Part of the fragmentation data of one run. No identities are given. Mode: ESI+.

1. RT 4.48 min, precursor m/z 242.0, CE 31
mz;Height
225.1;1.00

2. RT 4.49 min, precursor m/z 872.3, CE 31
mz;Height
627.4;0.15
653.1;0.13
667.8;0.18
712.9;0.14
718.4;0.21
741.0;0.18
748.6;0.24
750.2;0.20
758.3;0.27
774.7;0.16
788.9;0.18
789.7;0.41
797.1;0.29
798.4;0.20
799.4;0.21
805.4;0.39
808.7;0.17
811.7;0.16
814.2;0.16
818.5;0.17
825.1;0.28
826.7;1.00
827.6;0.91
828.4;0.13
838.4;0.16
840.1;0.18
844.6;0.26
850.9;0.16
853.2;0.81
854.3;0.71
855.6;0.32
856.5;0.40
858.3;0.30
859.3;0.32
861.7;0.42
862.6;0.23

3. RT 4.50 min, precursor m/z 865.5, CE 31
mz;Height
542.3;0.22
622.5;0.17
685.3;0.17
704.8;0.22
706.9;0.23
710.3;0.24
746.6;0.18
752.5;0.21
759.2;0.17
776.0;0.29
776.7;0.85
782.4;0.32
785.0;0.25
805.3;0.13
809.1;0.13
810.8;0.28
813.8;0.53
814.7;0.39
816.0;1.00
819.7;0.73
820.4;0.37
821.5;0.92
823.5;0.28
825.3;0.27
831.6;0.19
834.1;0.27
836.2;0.24
837.7;0.26
841.8;0.30
844.6;0.15
846.2;0.49
847.3;0.28
848.3;0.20
848.9;0.24
853.3;0.13
854.6;0.39

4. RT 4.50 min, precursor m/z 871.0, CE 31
mz;Height
603.2;0.22
677.6;0.26
684.5;0.23
706.1;0.17
710.5;0.24
712.6;0.41
757.5;0.34
758.4;0.77
761.4;0.15
774.8;0.20
788.3;0.17
799.5;0.46
803.1;0.30
804.1;0.25
805.4;0.29
812.6;0.21
814.6;0.24
825.1;0.53
825.9;1.00
826.9;0.24
830.6;0.19
833.2;0.25
840.4;0.33
842.4;0.17
844.8;0.34
847.2;0.66
848.0;0.42
848.9;0.49
851.5;0.81
852.5;0.62
853.4;0.15
855.4;0.46
857.3;0.20
859.8;0.36
861.0;0.36
862.0;0.37

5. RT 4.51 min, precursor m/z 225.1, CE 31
mz;Height
119.1;0.06
133.1;1.00
134.2;0.09
161.1;0.42
162.2;0.05
165.0;0.10
174.1;0.20
189.1;0.06
207.1;0.54
208.1;0.06

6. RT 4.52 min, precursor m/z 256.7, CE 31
mz;Height
135.0;0.23
175.4;0.07
181.2;0.10
183.1;0.16
187.2;0.09
194.1;0.19
195.2;0.14
196.1;0.15
197.1;0.08
198.1;0.11
199.1;0.45
200.4;0.10
209.1;0.11
210.1;0.16
211.1;0.79
212.0;0.34
213.0;0.51
214.1;0.21
221.1;0.15
224.2;0.33
225.1;0.89
226.2;0.14
226.9;0.68
228.3;0.52
229.1;0.23
237.3;0.22
238.1;0.65
239.1;1.00
240.2;0.09
241.2;0.07
242.2;0.25
243.1;0.35
248.3;0.14
249.3;0.07
255.1;0.07
256.3;0.37

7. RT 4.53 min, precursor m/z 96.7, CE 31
mz;Height
55.1;0.73
67.0;0.17
67.8;0.09
69.1;1.00
79.1;0.95

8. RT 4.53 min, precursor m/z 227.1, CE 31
mz;Height
119.1;0.06
120.1;0.07
133.2;0.81
134.1;1.00
135.2;0.05
161.2;0.24
162.2;0.50
163.2;0.05
166.1;0.11
167.2;0.06
174.1;0.15
175.2;0.24
180.1;0.04
190.1;0.08
193.1;0.04
195.1;0.10
208.0;0.72
209.1;0.99

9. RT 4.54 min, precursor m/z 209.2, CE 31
mz;Height
133.1;0.11
134.1;1.00
135.1;0.26

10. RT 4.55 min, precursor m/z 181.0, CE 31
mz;Height
133.2;0.64
134.1;1.00
135.2;0.25
149.0;0.22
162.0;0.04
163.1;0.07

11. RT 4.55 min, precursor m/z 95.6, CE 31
mz;Height
63.1;0.10
67.2;1.00

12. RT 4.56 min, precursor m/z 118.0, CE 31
mz;Height
72.1;1.00

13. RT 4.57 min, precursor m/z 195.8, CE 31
mz;Height
149.1;0.05
151.1;0.28
152.0;0.04
154.1;0.05
163.2;0.30
164.0;1.00
167.1;0.11
177.1;0.21
178.1;0.15
179.1;0.04

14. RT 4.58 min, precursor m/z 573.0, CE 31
mz;Height
307.4;0.47
312.3;0.31
416.3;0.21
427.2;0.14
431.5;0.17
432.4;0.27
455.3;0.28
456.2;0.42
458.2;0.46
458.9;0.14
481.0;0.32
484.1;0.45
486.5;0.15
489.5;1.00
497.2;0.20
498.2;0.24
500.4;0.18
502.9;0.29
508.3;0.23
514.3;0.16
526.4;0.18
528.1;0.27
529.5;0.85
530.2;0.20
537.2;0.38
539.1;0.24
541.7;0.50
542.6;0.53
544.7;0.93
548.0;0.50
552.5;0.90
555.0;0.62
556.0;0.37
557.6;0.93
559.6;0.48
572.9;0.17

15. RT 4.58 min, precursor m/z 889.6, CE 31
mz;Height
507.8;0.10
512.1;0.07
542.2;0.19
566.3;0.08
609.4;0.10
639.6;0.13
659.9;0.27
662.0;0.12
691.6;0.11
708.4;0.25
728.5;0.11
733.3;0.07
758.6;0.14
768.7;0.14
778.4;0.11
781.0;0.08
791.3;0.11
793.6;0.14
807.1;0.08
821.0;0.19
821.7;0.43
822.3;0.14
844.6;0.28
845.7;1.00
846.8;0.07
847.8;0.11
849.5;0.13
855.2;0.09
857.9;0.12
861.4;0.20
862.7;0.13
865.1;0.19
870.1;0.48
871.4;0.14
873.1;0.32
879.9;0.23

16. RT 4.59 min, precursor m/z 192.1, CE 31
mz;Height
119.0;1.00
120.1;0.06

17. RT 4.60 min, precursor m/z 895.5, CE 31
mz;Height
531.8;0.23
557.8;0.28
595.4;0.10
633.8;0.13
644.0;0.19
649.3;0.26
653.8;0.12
664.6;0.13
667.3;0.12
670.3;0.11
679.5;0.23
702.2;0.15
723.6;0.24
740.6;0.10
761.3;0.38
765.0;0.14
782.8;0.25
785.7;0.16
792.5;0.26
810.6;0.09
823.5;0.10
841.9;0.14
844.9;0.19
853.7;0.24
858.5;0.13
859.9;0.18
863.9;0.17
866.7;0.41
867.9;0.39
868.7;0.21
876.4;0.30
877.3;1.00
877.9;0.15
878.7;0.79
880.2;0.36
882.2;0.32

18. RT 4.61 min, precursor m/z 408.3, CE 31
mz;Height
173.1;0.29
174.1;0.05
253.1;0.08
271.1;0.04
288.2;0.14
289.2;0.07
306.2;0.42
307.3;0.13
316.1;0.14
317.2;0.04
334.2;0.10
345.3;0.07
362.3;1.00
363.3;0.34

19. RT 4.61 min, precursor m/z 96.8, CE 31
mz;Height
55.2;0.95
67.1;0.09
68.6;0.08
69.2;1.00
79.0;0.44

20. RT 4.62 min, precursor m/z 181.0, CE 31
mz;Height
132.3;0.04
133.1;0.61
134.1;1.00
135.1;0.19
149.0;0.24
162.0;0.04
163.1;0.09

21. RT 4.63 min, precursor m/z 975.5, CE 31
mz;Height
467.4;0.18
503.0;0.21
537.2;0.18
549.0;0.16
551.2;0.16
607.0;0.18
615.7;0.27
659.2;0.24
664.2;0.19
725.2;0.18
735.0;0.19
750.3;0.18
772.4;0.23
847.6;0.17
861.3;0.32
866.1;0.37
868.4;0.30
869.6;0.23
888.1;0.36
902.1;0.33
908.6;0.24
914.2;0.17
915.1;0.47
921.7;0.56
930.4;0.59
932.6;0.31
933.6;0.20
937.3;0.38
947.8;0.67
956.5;0.45
957.3;1.00
958.1;0.59
959.2;0.51
960.0;0.17
961.8;0.27
967.2;0.20

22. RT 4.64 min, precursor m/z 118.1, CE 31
mz;Height
72.1;1.00

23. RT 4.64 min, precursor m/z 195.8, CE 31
mz;Height
151.1;0.12
163.2;0.25
164.0;1.00
177.1;0.10
178.1;0.09

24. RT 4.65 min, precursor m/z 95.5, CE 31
mz;Height
65.2;0.18
67.1;1.00
77.3;0.34
78.0;0.20

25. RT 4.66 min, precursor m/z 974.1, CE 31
mz;Height
430.4;0.12
471.3;0.16
544.3;0.13
608.2;0.14
622.6;0.13
707.1;0.18
741.6;0.17
766.8;0.15
778.3;0.19
802.1;0.23
831.6;0.15
836.6;0.13
845.8;0.13
859.3;0.12
860.8;0.27
867.7;0.16
869.2;0.16
873.0;0.19
875.4;0.18
885.3;0.19
889.9;0.13
900.6;0.18
901.8;0.30
907.3;0.21
917.1;0.12
930.3;0.15
938.9;0.13
942.9;0.18
946.4;0.20
950.9;0.14
952.1;0.18
954.4;0.26
955.6;1.00
956.4;0.66
957.3;0.17
964.8;0.21

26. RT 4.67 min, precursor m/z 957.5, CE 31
mz;Height
558.0;0.09
564.6;0.12
632.4;0.09
636.5;0.10
668.5;0.08
675.6;0.10
714.0;0.09
744.7;0.08
782.6;0.10
803.8;0.11
821.5;0.08
826.9;0.17
828.2;0.13
836.5;0.11
841.7;0.28
843.5;0.13
871.2;0.10
871.9;0.11
884.9;0.10
887.3;0.11
891.5;0.11
894.4;0.10
911.5;0.17
912.5;0.19
923.8;0.08
926.8;0.09
928.5;0.20
929.5;0.12
932.0;0.16
937.8;0.14
938.5;0.27
939.7;1.00
940.7;0.31
941.6;0.11
945.0;0.10
947.8;0.18

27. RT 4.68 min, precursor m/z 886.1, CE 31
mz;Height
299.2;0.17
381.9;0.17
397.2;0.20
490.3;0.19
512.0;0.21
533.2;0.34
540.0;0.31
556.2;0.24
573.2;0.32
611.5;0.34
697.5;0.17
703.2;0.24
710.4;0.22
711.7;0.20
723.9;0.32
747.4;0.26
754.6;0.27
755.3;0.30
772.2;0.19
785.6;0.20
796.5;0.20
811.5;0.29
815.5;0.46
817.4;0.23
842.3;0.24
850.2;0.37
857.3;0.45
858.2;0.24
859.0;0.29
866.9;1.00
867.5;0.82
868.4;0.69
869.6;0.84
872.2;0.64
876.1;0.40
877.3;0.32

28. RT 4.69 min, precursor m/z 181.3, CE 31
mz;Height
133.1;0.56
134.1;1.00
135.1;0.32
136.2;0.04
149.0;0.23
162.0;0.04
163.1;0.06

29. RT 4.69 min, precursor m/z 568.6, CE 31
mz;Height
243.4;0.32
265.0;0.51
267.3;0.27
273.6;0.34
292.7;0.33
298.3;0.49
320.2;0.49
325.6;0.40
328.6;0.62
331.0;0.35
335.7;0.34
347.0;0.29
350.5;0.50
370.5;0.31
373.3;0.38
377.3;0.71
378.7;0.69
386.2;0.39
406.7;0.78
407.4;0.68
414.6;0.44
425.1;0.50
439.4;0.80
454.7;0.88
458.5;0.29
473.6;0.37
525.5;0.30
532.3;0.44
544.9;0.26
546.7;0.27
549.3;0.38
550.1;0.64
551.1;1.00
551.9;0.28
557.8;0.31
559.5;0.27

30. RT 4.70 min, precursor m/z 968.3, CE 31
mz;Height
382.1;0.14
429.4;0.13
490.2;0.15
527.4;0.15
533.5;0.13
575.3;0.21
641.3;0.16
722.3;0.14
729.7;0.21
738.6;0.14
816.2;0.15
826.3;0.14
827.0;0.18
833.4;0.22
837.8;0.23
852.6;0.21
853.3;0.31
860.7;0.15
895.2;0.38
903.3;0.16
906.6;0.14
919.7;0.19
921.8;0.13
922.6;0.31
923.3;0.30
932.7;0.29
933.4;0.20
938.5;0.27
939.5;0.36
941.7;0.26
948.4;0.33
949.6;0.60
950.5;1.00
951.6;0.65
953.3;0.24
954.6;0.21

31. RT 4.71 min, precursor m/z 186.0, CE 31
mz;Height
110.1;0.81
111.1;0.08
123.1;0.09
125.1;0.04
126.1;0.08
137.9;0.06
139.1;0.16
140.2;0.06
141.1;0.04
143.0;0.06
149.1;0.09
151.1;0.06
153.0;0.15
154.1;0.14
157.1;0.14
158.1;0.04
167.1;1.00
168.2;0.32
169.0;0.36
170.1;0.09

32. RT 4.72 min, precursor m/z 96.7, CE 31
mz;Height
55.2;1.00
67.1;0.10
69.2;0.79
79.2;0.46

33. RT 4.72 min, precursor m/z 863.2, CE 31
mz;Height
424.4;0.24
453.0;0.12
497.2;0.13
580.1;0.15
619.4;0.13
623.5;0.19
636.2;0.14
675.9;0.12
685.4;0.16
694.0;0.13
712.4;0.14
733.0;0.29
733.8;0.39
738.4;0.13
746.3;0.18
750.4;0.12
764.4;0.16
773.5;0.12
792.8;0.15
802.3;0.15
808.6;0.14
816.5;0.17
818.7;0.34
819.5;0.17
828.2;0.20
833.6;0.32
835.5;0.16
838.6;0.24
841.4;0.14
843.2;0.57
844.6;1.00
845.6;0.78
846.5;0.28
851.2;0.35
852.7;0.21
853.3;0.20

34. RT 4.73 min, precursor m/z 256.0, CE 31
mz;Height
239.1;1.00

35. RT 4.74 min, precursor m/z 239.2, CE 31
mz;Height
133.2;0.22
147.1;1.00
148.1;0.07
175.1;0.95
176.1;0.07
188.2;0.06
221.1;0.18

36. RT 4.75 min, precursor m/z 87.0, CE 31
mz;Height
55.2;0.04
69.1;1.00

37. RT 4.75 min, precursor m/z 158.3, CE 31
mz;Height
102.1;1.00
103.1;0.05
116.1;0.05

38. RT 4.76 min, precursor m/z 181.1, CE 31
mz;Height
133.1;0.63
134.1;1.00
135.1;0.19
149.0;0.20
163.1;0.08

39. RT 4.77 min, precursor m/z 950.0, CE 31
mz;Height
341.3;0.13
382.4;0.20
478.0;0.11
518.0;0.11
578.0;0.15
641.7;0.17
650.3;0.14
661.4;0.11
691.5;0.12
711.4;0.18
797.9;0.13
799.8;0.22
802.7;0.13
813.6;0.13
817.4;0.18
822.1;0.18
834.3;0.12
845.6;0.13
849.5;0.17
874.8;0.26
878.4;0.63
892.6;0.53
898.4;0.13
904.7;0.38
905.5;0.28
907.3;0.28
913.8;0.18
920.3;0.20
921.2;0.16
929.9;0.25
930.6;0.34
931.6;1.00
932.3;0.39
933.6;0.27
935.6;0.42
936.9;0.22

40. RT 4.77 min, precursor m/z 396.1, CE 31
mz;Height
153.1;1.00
166.0;0.12
189.6;0.05
203.2;0.08
212.1;0.26
233.1;0.14
261.1;0.10
264.4;0.16
265.0;0.27
273.1;0.16
276.9;0.07
297.5;0.09
321.3;0.06
323.1;0.14
333.0;0.07
334.3;0.07
337.9;0.08
338.7;0.07
349.2;0.13
350.1;0.32
351.1;0.20
353.1;0.13
363.0;0.26
364.0;0.08
364.9;0.07
366.0;0.07
367.1;0.38
368.3;0.11
377.2;0.54
378.4;0.30
379.4;0.11
380.0;0.06
381.8;0.12
387.3;0.05
391.9;0.07
396.2;0.08

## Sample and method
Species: Rattus norvegicus
MS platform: Thermo Q Exactive Orbitrap
Method: positive mode, reversed phase C18-PFP
Material: brain tissue
Sample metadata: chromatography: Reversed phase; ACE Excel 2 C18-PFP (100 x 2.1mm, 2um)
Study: Cocaine administration and withdrawal
Accession: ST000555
